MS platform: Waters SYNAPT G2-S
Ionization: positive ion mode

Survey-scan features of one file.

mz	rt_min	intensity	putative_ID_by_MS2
749.8739	15.02	2.2e3
769.0570	15.08	7.4e3
828.7815	15.08	6.9e3
828.9634	15.08	6.8e3
688.9661	15.08	5.4e3
814.4063	15.08	4.1e3
515.7646	15.08	3.9e3
829.2413	15.08	3.5e3
813.8783	15.08	3.3e3
815.9578	15.08	2.4e3
834.4155	15.08	2.3e3
746.2927	15.16	1.2e4
746.3773	15.16	9.5e3
814.0481	15.16	8.4e3
814.2317	15.16	7.7e3
814.3214	15.16	7.1e3
746.2132	15.16	7.1e3
759.8021	15.16	6.9e3
813.9582	15.16	6.9e3
689.0442	15.16	6.7e3
814.4124	15.16	5.9e3
829.0593	15.16	5.6e3
759.8764	15.16	4.4e3
689.1268	15.16	4.4e3
828.6915	15.16	4.4e3
701.3553	15.16	4.2e3
760.1348	15.16	4.1e3
759.7101	15.16	3.8e3
746.7142	15.16	3.5e3
829.2324	15.16	3.5e3
827.0462	15.16	3.1e3
829.3242	15.16	3.0e3
701.4272	15.16	2.8e3
814.6081	15.16	2.7e3
484.7526	15.16	2.5e3
689.3524	15.16	2.5e3
764.7999	15.16	2.3e3
814.1404	15.22	9.3e3
759.8873	15.22	6.7e3
746.6289	15.22	6.2e3
508.7568	15.22	5.3e3
746.1286	15.22	4.8e3
689.1995	15.22	4.4e3
759.9636	15.22	4.3e3
828.5958	15.22	4.1e3
580.3176	15.22	3.8e3
814.4990	15.22	3.4e3
688.8135	15.22	3.2e3
701.5047	15.22	2.7e3
829.1614	15.22	1.9e3
527.7340	15.22	1.9e3
476.2734	15.22	1.8e3
759.5496	15.22	1.8e3
749.7104	15.22	1.6e3
363.1152	15.31	9.4e3
347.1412	15.31	2.1e3
251.1132	15.31	1.6e3
832.2366	15.37	7.6e4
298.1863	15.37	1.1e4
239.1132	15.37	9.9e3
171.1493	15.37	2.9e3
188.1756	15.37	2.3e3
246.1810	15.37	2.1e3
118.0867	15.37	2.0e3
297.1435	15.37	1.7e3
150.1126	15.45	1.5e3
787.6100	15.57	2.3e3
799.6162	15.57	1.8e3
773.5995	15.57	1.7e3
381.2496	15.57	1.6e3
839.6461	15.65	3.1e3
282.0509	15.65	3.1e3
787.6209	15.65	2.8e3
515.5358	15.65	1.6e3
804.6448	15.65	1.3e3
751.2184	15.65	1.3e3
827.6485	15.71	5.6e3
801.6330	15.71	5.6e3
813.6311	15.71	4.8e3
775.6174	15.71	3.5e3
503.1055	15.71	3.2e3
761.5994	15.71	2.1e3
792.7019	15.71	2.0e3
841.6632	15.79	1.1e4
815.6483	15.79	1.0e4
789.6331	15.79	5.8e3
806.7196	15.79	2.1e3
813.6439	15.79	1.3e3
788.6085	15.79	1.3e3
829.6637	15.85	1.0e4
803.6474	15.85	8.3e3
429.0870	15.85	8.0e3
341.0170	15.85	7.2e3
808.7353	15.85	5.2e3
820.7340	15.85	4.7e3
794.7191	15.85	4.6e3
415.0352	15.85	3.6e3
768.7058	15.85	2.9e3
846.7497	15.85	2.8e3
266.9985	15.85	2.7e3
221.0842	15.85	2.4e3
575.4988	15.85	2.3e3
688.1889	15.85	2.0e3
223.0635	15.85	1.8e3
371.1004	15.85	1.4e3
524.4699	15.85	1.4e3
355.0689	15.93	1.6e4
843.6790	15.93	1.5e4
817.6629	15.93	1.4e4
281.0505	15.93	1.2e4
822.7513	15.93	9.6e3
796.7344	15.93	8.2e3
848.7639	15.93	8.1e3
810.7502	15.93	7.7e3
834.7487	15.93	4.8e3
782.7201	15.93	4.6e3
207.0322	15.93	4.0e3
549.4853	15.93	3.9e3
326.9651	15.93	2.2e3
601.5161	15.93	1.8e3
509.4538	15.93	1.7e3
504.1064	15.93	1.6e3
268.9781	15.93	1.5e3
535.4698	15.93	1.4e3
831.6793	15.98	1.3e4
836.7659	15.98	6.5e3
537.4852	15.98	5.1e3
577.5163	15.98	4.6e3
523.4702	15.98	4.6e3
283.0483	15.98	2.1e3
563.5007	15.98	1.8e3
845.6940	16.04	1.3e4
824.7655	16.04	9.8e3
551.5008	16.04	7.9e3
603.5316	16.04	3.2e3
416.0363	16.04	1.6e3
801.6241	16.04	1.4e3
838.7800	16.12	4.6e3	TG 49:0, C52H100O6 [M+NH4]+
565.5164	16.12	2.8e3
839.7798	16.12	2.3e3
668.6162	16.12	1.5e3
579.5310	16.18	2.3e3
664.4512	16.40	2.1e3
696.6488	16.46	1.3e3
149.0236	16.66	1.5e3
209.1654	16.74	1.8e3
133.0863	16.88	1.8e3
763.2149	16.94	3.0e3
687.1989	17.22	1.2e4
758.2184	17.28	6.5e4
209.1734	17.28	3.1e3
537.1638	17.36	3.5e3
177.1123	17.36	1.3e3
786.5998	17.36	1.3e3
685.2010	17.42	3.6e4
307.2009	17.42	1.3e3
538.1619	17.48	2.4e3
369.3809	17.61	1.3e3
688.1976	17.70	5.4e3
750.5186	17.70	1.5e3
684.2002	17.75	5.7e4
686.1991	17.75	2.8e4
536.1632	17.75	6.3e3
125.0712	17.75	1.5e3
308.1849	17.83	3.5e3
399.2494	17.83	1.4e3
283.1743	17.83	1.3e3
237.1959	17.95	1.4e3
613.1802	18.03	4.3e3
371.2268	18.17	1.6e3
612.1805	18.23	1.1e4
327.2003	18.43	1.9e3
324.3253	18.51	2.0e3
214.2526	18.51	2.0e3
763.2090	18.57	2.1e3
124.0872	18.65	1.4e3
614.1770	18.71	2.0e3
296.2941	18.71	1.7e3
343.2950	18.79	1.4e3
268.2630	18.85	3.6e3
763.2238	18.85	2.0e3
170.1652	19.05	1.6e3
240.2319	19.19	7.5e3
242.2836	19.19	1.4e3
723.5102	19.27	1.6e3
184.1806	19.33	1.6e3
836.2459	20.48	1.4e3
751.2293	20.62	5.9e3
176.1281	20.76	1.3e3
453.2075	21.29	2.2e3
171.1492	21.65	2.0e3
781.1397	22.13	1.5e3
701.4000	22.47	1.4e3
188.1754	22.53	1.4e3
164.1282	22.72	1.4e3
831.6771	23.82	1.9e3
843.6887	23.90	1.3e3
815.6464	24.30	1.9e3
780.1576	24.58	2.0e3
